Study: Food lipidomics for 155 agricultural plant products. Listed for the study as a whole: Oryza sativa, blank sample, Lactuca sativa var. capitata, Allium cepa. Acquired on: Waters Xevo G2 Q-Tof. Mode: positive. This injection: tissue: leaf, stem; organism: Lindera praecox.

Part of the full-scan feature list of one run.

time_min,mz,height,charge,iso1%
11.11,125.112,6.8e2,-,-
11.11,923.881,3.1e2,-,-
11.12,301.214,3.3e2,-,-
11.12,183.149,6.1e2,-,-
11.13,726.712,3.2e2,-,-
11.13,171.151,4.5e2,-,-
11.14,190.959,7.8e2,-,-
11.14,167.034,5.2e2,-,-
11.14,995.930,7.6e2,-,-
11.14,398.393,4.4e2,-,-
11.14,149.927,4.3e2,-,-
11.14,690.505,3.7e2,-,-
11.14,147.926,3.1e2,-,-
11.14,1365.290,2.9e2,-,-
11.15,183.144,4.1e2,-,-
11.15,1036.972,3.0e2,-,-
11.15,910.894,5.1e2,-,-
11.15,536.432,4.1e2,-,-
11.15,155.118,3.9e2,-,-
11.15,871.531,3.8e2,-,-
11.16,397.383,8.2e2,-,-
11.16,188.956,7.5e2,-,-
11.16,690.524,4.0e2,-,-
11.16,872.573,5.6e2,-,-
11.16,129.105,3.6e2,-,-
11.16,941.882,3.6e2,1,34
11.17,427.376,4.8e2,-,-
11.18,391.283,1.3e3,-,-
11.18,994.926,7.0e2,-,-
11.18,183.151,4.2e2,-,-
11.19,155.123,3.6e2,-,-
11.19,125.111,3.1e2,-,-
11.19,714.499,3.4e2,-,-
11.19,338.343,3.6e2,-,-
11.20,167.038,6.3e2,-,-
11.20,171.149,5.1e2,-,-
11.20,125.105,4.1e2,-,-
11.20,940.889,7.6e2,1,63
11.21,155.117,3.7e2,-,-
11.21,147.933,8.8e2,-,-
